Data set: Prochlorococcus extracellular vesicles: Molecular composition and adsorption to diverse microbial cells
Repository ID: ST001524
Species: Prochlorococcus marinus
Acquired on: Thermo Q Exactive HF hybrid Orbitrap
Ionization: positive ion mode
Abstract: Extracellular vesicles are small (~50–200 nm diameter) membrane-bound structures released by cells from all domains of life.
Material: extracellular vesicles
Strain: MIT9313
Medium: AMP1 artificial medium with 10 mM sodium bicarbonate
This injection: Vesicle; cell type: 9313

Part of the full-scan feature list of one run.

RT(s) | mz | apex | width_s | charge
4 | 105.044 | 3.3e5 | 13 | -
4 | 224.094 | 2.6e5 | 7 | -
4 | 218.084 | 1.8e5 | 6 | -
4 | 144.138 | 9.6e4 | 6 | -
5 | 242.085 | 5.5e5 | 4 | -
5 | 159.026 | 4.9e5 | 4 | -
5 | 228.105 | 3.7e5 | 5 | -
5 | 161.117 | 3.1e5 | 4 | -
5 | 81.045 | 2.7e5 | 3 | -
5 | 184.042 | 2.7e5 | 4 | -
5 | 109.040 | 2.6e5 | 4 | -
5 | 198.185 | 2.3e5 | 5 | -
5 | 142.000 | 2.1e5 | 4 | -
5 | 122.060 | 1.9e5 | 7 | -
5 | 232.114 | 1.6e5 | 4 | -
5 | 213.797 | 9.5e4 | 4 | -
6 | 96.056 | 5.5e5 | 4 | -
6 | 115.051 | 4.9e5 | 4 | -
6 | 108.056 | 4.9e5 | 5 | -
6 | 100.040 | 4.6e5 | 5 | -
6 | 120.056 | 4.1e5 | 5 | -
6 | 97.040 | 4.0e5 | 5 | -
6 | 226.053 | 3.4e5 | 4 | -
6 | 180.160 | 2.8e5 | 3 | -
6 | 150.066 | 2.6e5 | 5 | -
6 | 154.061 | 2.4e5 | 6 | -
6 | 128.071 | 1.4e5 | 6 | -
6 | 173.081 | 1.2e5 | 7 | -
6 | 164.118 | 1.1e5 | 6 | -
6 | 142.086 | 6.2e4 | 17 | -
7 | 100.051 | 5.3e5 | 6 | -
7 | 166.097 | 5.2e5 | 4 | -
7 | 161.082 | 4.9e5 | 4 | -
7 | 103.051 | 3.3e5 | 6 | -
7 | 114.055 | 2.7e5 | 6 | -
7 | 110.060 | 2.3e5 | 31 | -
8 | 96.045 | 2.5e5 | 17 | -
8 | 117.103 | 1.9e5 | 6 | -
8 | 332.869 | 1.7e5 | 5 | -
8 | 136.076 | 1.4e5 | 7 | -
8 | 155.129 | 1.2e5 | 9 | -
8 | 112.062 | 1.0e5 | 19 | -
8 | 158.129 | 9.9e4 | 7 | -
8 | 120.081 | 6.1e4 | 42 | -
9 | 102.067 | 4.4e5 | 11 | -
9 | 147.959 | 4.0e5 | 6 | -
9 | 168.113 | 3.5e5 | 13 | -
9 | 269.898 | 2.9e5 | 4 | -
9 | 185.115 | 2.2e5 | 5 | -
9 | 292.876 | 2.1e5 | 5 | -
9 | 184.889 | 1.9e5 | 7 | -
9 | 224.881 | 1.8e5 | 6 | -
9 | 290.854 | 1.6e5 | 4 | -
9 | 195.124 | 1.0e5 | 7 | -
9 | 95.025 | 1.0e5 | 412 | -
9 | 330.846 | 9.6e4 | 4 | -
9 | 575.293 | 9.3e4 | 4 | -
9 | 113.082 | 8.5e4 | 30 | -
9 | 295.025 | 7.5e4 | 15 | -
9 | 180.124 | 5.8e4 | 8 | -
9 | 106.066 | 5.8e4 | 31 | -
10 | 148.993 | 3.1e5 | 28 | -
10 | 186.944 | 1.7e5 | 9 | -
10 | 202.975 | 1.7e5 | 8 | -
10 | 104.107 | 1.6e5 | 4 | -
10 | 80.948 | 1.3e5 | 18 | -
10 | 207.124 | 7.1e4 | 11 | -
10 | 215.077 | 6.9e4 | 29 | -
10 | 120.973 | 6.8e4 | 16 | -
10 | 138.055 | 5.6e4 | 29 | -
11 | 212.033 | 2.4e5 | 29 | -
11 | 256.059 | 1.6e5 | 28 | -
11 | 335.978 | 1.4e5 | 29 | -
11 | 166.975 | 1.1e5 | 24 | -
11 | 252.025 | 1.0e5 | 18 | -
11 | 294.952 | 7.9e4 | 42 | -
11 | 269.035 | 6.5e4 | 20 | -
11 | 172.153 | 6.3e4 | 22 | -
11 | 159.113 | 3.8e4 | 34 | -
12 | 283.103 | 5.4e4 | 23 | -
12 | 185.092 | 3.8e4 | 51 | -
13 | 200.968 | 4.3e4 | 28 | -
13 | 108.081 | 2.1e5 | 35 | -
13 | 176.093 | 4.3e4 | 86 | -
13 | 181.097 | 3.9e4 | 17 | -
14 | 367.094 | 7.2e4 | 67 | -
14 | 122.007 | 5.6e4 | 28 | -
15 | 158.096 | 1.4e5 | 64 | -
15 | 130.065 | 9.0e4 | 41 | -
15 | 91.051 | 6.2e4 | 90 | -
15 | 103.098 | 4.6e4 | 87 | -
15 | 105.066 | 4.4e4 | 25 | -
17 | 122.097 | 1.2e5 | 47 | -
17 | 136.112 | 6.9e4 | 50 | -
17 | 150.128 | 5.2e4 | 80 | -
17 | 207.186 | 3.9e4 | 86 | -
18 | 88.113 | 3.0e5 | 67 | -
18 | 116.107 | 2.6e5 | 64 | -
19 | 142.119 | 1.5e5 | 9 | -
19 | 140.959 | 5.1e4 | 27 | -
19 | 180.159 | 4.2e4 | 31 | -
20 | 436.152 | 1.3e5 | 48 | -
20 | 249.185 | 4.6e4 | 86 | -
21 | 253.059 | 4.2e4 | 56 | -
24 | 300.202 | 3.8e4 | 84 | -
25 | 103.132 | 7.9e4 | 154 | -
25 | 124.041 | 3.9e4 | 14 | -
30 | 190.957 | 4.9e4 | 100 | -
32 | 188.958 | 4.7e4 | 90 | -
34 | 142.119 | 1.5e5 | 17 | -
34 | 163.033 | 4.8e4 | 88 | -
37 | 610.184 | 3.0e5 | 6 | 1
37 | 199.181 | 1.6e5 | 23 | -
37 | 186.185 | 9.1e4 | 8 | -
37 | 187.127 | 8.3e4 | 8 | -
37 | 684.203 | 5.0e4 | 76 | -
39 | 141.202 | 4.9e4 | 9 | -
42 | 341.037 | 4.9e4 | 87 | -
42 | 213.123 | 3.9e4 | 71 | -
42 | 266.173 | 3.7e4 | 65 | -
42 | 150.077 | 3.7e4 | 16 | -
44 | 100.113 | 5.4e5 | 499 | -
44 | 183.113 | 3.8e4 | 39 | -
45 | 356.856 | 4.1e4 | 17 | -
45 | 242.967 | 3.9e4 | 23 | -
46 | 165.139 | 4.5e4 | 62 | -
48 | 208.170 | 4.8e4 | 105 | -
48 | 205.108 | 4.0e4 | 86 | -
49 | 532.203 | 3.9e4 | 65 | -
50 | 165.062 | 4.8e4 | 78 | -
51 | 102.034 | 4.9e4 | 74 | -
52 | 96.922 | 4.7e4 | 74 | -
52 | 124.040 | 4.3e4 | 50 | -
53 | 421.174 | 5.8e4 | 89 | -
54 | 380.875 | 3.9e4 | 9 | -
56 | 140.682 | 6.1e4 | 79 | -
56 | 141.547 | 5.6e4 | 46 | -
58 | 182.173 | 4.8e4 | 82 | -
60 | 588.457 | 6.2e4 | 87 | -
60 | 95.044 | 4.3e4 | 52 | -
62 | 319.055 | 9.2e4 | 62 | -
62 | 175.108 | 4.3e4 | 63 | -
64 | 94.546 | 4.5e4 | 17 | -
65 | 124.041 | 4.2e4 | 44 | -
68 | 344.228 | 5.7e4 | 79 | -
68 | 123.079 | 4.3e4 | 52 | -
69 | 223.217 | 3.8e4 | 12 | -
70 | 105.045 | 6.2e4 | 494 | -
71 | 445.165 | 3.9e4 | 30 | -
73 | 242.223 | 1.1e5 | 121 | -
74 | 165.071 | 4.5e4 | 82 | -
79 | 134.096 | 3.8e4 | 13 | -
80 | 144.081 | 8.5e4 | 26 | -
80 | 216.086 | 4.9e4 | 31 | -
80 | 324.077 | 4.0e4 | 21 | -
80 | 304.285 | 3.9e4 | 85 | -
81 | 195.121 | 1.4e5 | 63 | -
81 | 247.180 | 3.8e4 | 29 | -
82 | 285.030 | 4.4e4 | 65 | -
83 | 158.027 | 4.1e4 | 21 | -
84 | 142.119 | 1.6e5 | 16 | -
84 | 365.136 | 4.5e4 | 87 | -
84 | 612.183 | 3.8e4 | 23 | -
87 | 449.147 | 1.5e5 | 90 | -
87 | 195.149 | 4.3e4 | 90 | -
87 | 238.119 | 3.8e4 | 77 | -
88 | 158.118 | 5.3e4 | 71 | -
88 | 136.076 | 4.0e4 | 24 | -
88 | 101.116 | 4.0e4 | 83 | -
89 | 273.298 | 3.9e4 | 74 | -
92 | 239.149 | 4.6e4 | 76 | -
92 | 197.129 | 3.7e4 | 39 | -
93 | 265.189 | 1.9e5 | 63 | -
93 | 251.173 | 8.2e4 | 62 | -
93 | 208.181 | 4.8e4 | 63 | -
93 | 196.145 | 4.7e4 | 107 | -
93 | 555.318 | 4.3e4 | 85 | -
94 | 452.147 | 1.3e5 | 62 | -
94 | 281.163 | 8.6e4 | 81 | -
94 | 215.125 | 5.0e4 | 71 | -
94 | 273.167 | 4.3e4 | 63 | -
94 | 261.131 | 4.0e4 | 49 | -
94 | 231.186 | 3.7e4 | 58 | -
95 | 220.925 | 4.4e4 | 78 | -
96 | 157.170 | 3.9e5 | 116 | -
96 | 531.201 | 2.0e5 | 87 | -
96 | 217.104 | 7.1e4 | 61 | -
96 | 141.547 | 5.0e4 | 30 | -
96 | 209.201 | 4.1e4 | 38 | -
99 | 405.200 | 1.8e5 | 76 | -
99 | 335.158 | 9.5e4 | 12 | -
99 | 94.546 | 4.6e4 | 32 | -
99 | 158.173 | 4.4e4 | 56 | -
99 | 156.102 | 3.7e4 | 38 | -
100 | 306.030 | 8.8e4 | 22 | -
101 | 520.355 | 9.9e4 | 5 | -
101 | 336.326 | 9.9e4 | 31 | -
101 | 297.159 | 7.3e4 | 9 | -
101 | 142.086 | 5.2e4 | 101 | -
101 | 213.094 | 4.6e4 | 6 | -
101 | 206.104 | 4.0e4 | 82 | -
102 | 829.475 | 5.3e5 | 6 | 1
102 | 738.527 | 5.1e5 | 6 | 1
102 | 733.465 | 5.0e5 | 5 | 1
102 | 549.488 | 3.4e5 | 6 | 1
102 | 735.477 | 2.8e5 | 5 | -
102 | 563.467 | 2.7e5 | 6 | -
102 | 798.541 | 2.5e5 | 6 | 1
102 | 719.486 | 2.4e5 | 6 | 1
102 | 836.555 | 2.2e5 | 7 | 1
102 | 750.492 | 2.2e5 | 5 | -
102 | 868.545 | 2.1e5 | 6 | 1
102 | 852.550 | 2.1e5 | 6 | 1
102 | 313.176 | 2.0e5 | 9 | -
102 | 809.447 | 2.0e5 | 9 | -
102 | 840.585 | 1.9e5 | 7 | 1
102 | 838.572 | 1.9e5 | 6 | 1
102 | 757.461 | 1.7e5 | 6 | -
102 | 311.258 | 1.7e5 | 6 | -
102 | 741.467 | 1.7e5 | 6 | 1
102 | 561.451 | 1.5e5 | 5 | -
102 | 717.470 | 1.3e5 | 4 | -
102 | 752.507 | 1.3e5 | 5 | -
102 | 521.456 | 1.3e5 | 6 | -
102 | 755.446 | 1.3e5 | 6 | 1
102 | 834.539 | 1.2e5 | 6 | -
102 | 523.472 | 1.1e5 | 6 | 1
102 | 837.477 | 1.1e5 | 10 | 1
102 | 721.501 | 9.6e4 | 5 | -
102 | 365.207 | 9.1e4 | 8 | -
102 | 383.218 | 8.9e4 | 9 | -
102 | 743.482 | 8.6e4 | 5 | -
102 | 850.533 | 7.5e4 | 4 | -
102 | 553.446 | 6.7e4 | 4 | -
102 | 244.191 | 6.6e4 | 27 | -
102 | 306.181 | 5.9e4 | 10 | -
102 | 663.454 | 5.3e4 | 18 | -
102 | 423.183 | 4.4e4 | 18 | -
102 | 352.201 | 4.3e4 | 17 | -
102 | 313.273 | 5.4e5 | 6 | 1
102 | 813.483 | 4.7e5 | 6 | 1
102 | 545.456 | 4.7e5 | 5 | 1
102 | 801.444 | 4.7e5 | 6 | 1
102 | 285.242 | 4.3e5 | 6 | -
102 | 822.503 | 4.2e5 | 6 | 1
102 | 779.460 | 3.8e5 | 6 | -
102 | 734.498 | 3.5e5 | 5 | -
102 | 539.288 | 3.2e5 | 6 | 1
102 | 840.515 | 3.1e5 | 6 | 1
102 | 811.464 | 3.1e5 | 8 | -
102 | 831.491 | 2.4e5 | 6 | 1
102 | 400.244 | 1.9e5 | 9 | 1
102 | 794.512 | 1.8e5 | 6 | 1
102 | 535.435 | 1.6e5 | 5 | 1
102 | 854.565 | 1.1e5 | 6 | 1
102 | 778.477 | 1.1e5 | 5 | -
102 | 761.449 | 1.1e5 | 5 | -
102 | 581.478 | 1.1e5 | 5 | -
102 | 325.237 | 8.1e4 | 6 | -
102 | 754.477 | 8.0e4 | 7 | -
102 | 770.511 | 8.0e4 | 5 | -
102 | 257.149 | 7.7e4 | 11 | -
102 | 551.502 | 6.6e4 | 6 | -
102 | 492.324 | 5.9e4 | 8 | -
102 | 256.165 | 5.6e4 | 6 | -
102 | 159.113 | 4.0e4 | 63 | -
103 | 268.014 | 4.4e5 | 75 | -
103 | 785.450 | 2.9e5 | 7 | 1
103 | 511.257 | 2.7e5 | 6 | 1
103 | 803.457 | 2.1e5 | 7 | 1
103 | 804.495 | 1.5e5 | 5 | -
103 | 309.242 | 1.4e5 | 5 | -
103 | 193.134 | 1.3e5 | 11 | -
103 | 839.494 | 1.2e5 | 9 | -
103 | 853.472 | 8.9e4 | 7 | -
103 | 847.485 | 8.8e4 | 5 | -
103 | 856.580 | 8.1e4 | 6 | -
103 | 214.100 | 7.6e4 | 13 | -
103 | 728.425 | 6.5e4 | 5 | -
103 | 851.456 | 6.5e4 | 7 | -
103 | 275.104 | 6.4e4 | 7 | -
103 | 371.363 | 6.0e4 | 24 | -
103 | 535.258 | 5.9e4 | 5 | -
103 | 235.206 | 5.8e4 | 5 | -
103 | 95.086 | 5.3e4 | 47 | -
103 | 147.080 | 5.0e4 | 10 | -
103 | 823.425 | 4.6e4 | 6 | -
103 | 302.138 | 4.2e4 | 9 | -
103 | 106.065 | 4.0e4 | 10 | -
104 | 194.085 | 3.0e5 | 10 | -
104 | 206.025 | 1.8e5 | 18 | -
104 | 825.437 | 7.4e4 | 5 | -
104 | 95.044 | 6.6e4 | 45 | -
104 | 351.952 | 6.2e4 | 86 | -
104 | 191.111 | 5.8e4 | 6 | -
104 | 266.007 | 5.3e4 | 35 | -
104 | 154.086 | 4.3e4 | 78 | -
104 | 314.179 | 4.2e4 | 5 | -
105 | 577.281 | 1.5e5 | 7 | -
105 | 240.171 | 6.0e4 | 26 | -
105 | 536.350 | 4.8e4 | 7 | -
105 | 236.128 | 3.9e4 | 28 | -
106 | 474.234 | 1.7e5 | 6 | -
106 | 300.192 | 9.6e4 | 11 | -
106 | 388.197 | 7.9e4 | 5 | -
106 | 140.682 | 5.6e4 | 7 | -
106 | 141.547 | 4.5e4 | 6 | -
106 | 238.119 | 4.0e4 | 7 | -
106 | 158.118 | 3.7e4 | 7 | -
107 | 449.148 | 2.4e5 | 7 | 1
107 | 261.121 | 2.0e5 | 7 | -
107 | 235.081 | 1.2e5 | 90 | -
107 | 354.051 | 7.6e4 | 9 | -
107 | 444.271 | 7.0e4 | 6 | -
107 | 493.113 | 6.6e4 | 4 | -
107 | 392.098 | 6.6e4 | 37 | -
107 | 591.260 | 5.3e4 | 4 | -
107 | 216.067 | 5.0e4 | 5 | -
107 | 158.173 | 4.0e4 | 24 | -
107 | 156.113 | 3.8e4 | 7 | -
108 | 293.191 | 2.2e5 | 7 | 2
108 | 285.029 | 5.5e4 | 6 | -
108 | 164.082 | 4.4e4 | 9 | -
108 | 120.081 | 4.3e4 | 4 | -
108 | 177.113 | 4.0e4 | 10 | -
109 | 373.094 | 4.2e4 | 4 | -
109 | 188.958 | 3.9e4 | 7 | -
110 | 436.152 | 5.9e4 | 6 | -
110 | 294.952 | 3.8e4 | 4 | -
111 | 374.217 | 5.8e4 | 9 | -
111 | 776.232 | 5.8e4 | 5 | -
111 | 104.107 | 5.5e4 | 10 | -
111 | 253.924 | 5.0e4 | 7 | -
111 | 86.097 | 4.4e4 | 10 | -
111 | 323.162 | 4.2e4 | 16 | -
111 | 186.944 | 3.9e4 | 7 | -
111 | 144.102 | 3.8e4 | 9 | -
112 | 552.433 | 2.4e5 | 6 | -
112 | 684.203 | 2.4e5 | 6 | 1
112 | 610.184 | 1.4e5 | 9 | -
112 | 758.222 | 1.4e5 | 6 | -
112 | 759.223 | 1.1e5 | 7 | 1
112 | 508.400 | 1.0e5 | 6 | -
112 | 628.195 | 9.8e4 | 5 | 1
112 | 554.176 | 9.4e4 | 4 | -
112 | 702.214 | 9.2e4 | 4 | -
112 | 575.428 | 8.9e4 | 5 | -
112 | 336.157 | 7.8e4 | 5 | -
112 | 574.326 | 7.6e4 | 4 | -
112 | 612.184 | 5.0e4 | 7 | -
112 | 208.181 | 4.2e4 | 9 | -
112 | 388.254 | 4.0e4 | 89 | -
113 | 452.337 | 5.0e5 | 6 | 1
113 | 569.432 | 4.5e5 | 7 | 1
113 | 536.438 | 4.2e5 | 10 | 1
113 | 429.240 | 3.9e5 | 7 | 1
113 | 447.347 | 3.5e5 | 7 | 1
113 | 436.342 | 2.7e5 | 5 | 1
113 | 469.329 | 1.6e5 | 5 | -
113 | 587.454 | 1.5e5 | 210 | 1
113 | 284.213 | 1.4e5 | 10 | -
113 | 567.420 | 1.3e5 | 7 | -
113 | 307.188 | 7.8e4 | 16 | -
113 | 654.333 | 7.7e4 | 4 | -
113 | 485.304 | 6.1e4 | 5 | -
113 | 343.199 | 4.8e4 | 4 | -
113 | 101.116 | 4.0e4 | 24 | -
113 | 210.112 | 3.7e4 | 9 | -
114 | 585.430 | 4.1e5 | 7 | 1
114 | 190.050 | 4.1e5 | 7 | -
114 | 377.284 | 1.6e5 | 6 | -
114 | 394.346 | 1.4e5 | 6 | -
114 | 279.158 | 9.7e4 | 10 | -
114 | 454.293 | 8.0e4 | 5 | -
114 | 583.414 | 7.9e4 | 8 | -
114 | 121.029 | 7.6e4 | 5 | -
114 | 419.315 | 6.9e4 | 5 | -
114 | 173.078 | 5.0e4 | 9 | -
115 | 186.222 | 1.2e5 | 155 | -
115 | 584.421 | 8.7e4 | 7 | -
115 | 601.424 | 7.7e4 | 6 | -
115 | 747.502 | 7.1e4 | 7 | -
115 | 680.480 | 6.3e4 | 22 | -
115 | 482.171 | 5.5e4 | 5 | -
115 | 201.160 | 4.4e4 | 44 | -
115 | 167.118 | 4.2e4 | 11 | -
115 | 332.186 | 3.9e4 | 99 | -
116 | 309.242 | 4.8e5 | 6 | 1
116 | 762.572 | 4.6e5 | 6 | 1
116 | 692.531 | 4.3e5 | 7 | 1
116 | 760.557 | 4.0e5 | 6 | 1
116 | 313.274 | 3.7e5 | 7 | 1
116 | 746.577 | 3.6e5 | 6 | 1
116 | 519.441 | 3.1e5 | 7 | 1
116 | 776.552 | 3.0e5 | 6 | 1
116 | 523.473 | 2.7e5 | 7 | 1
116 | 753.453 | 2.6e5 | 6 | 1
116 | 690.515 | 2.4e5 | 5 | 1
116 | 744.562 | 2.3e5 | 7 | 1
116 | 255.159 | 2.2e5 | 6 | -
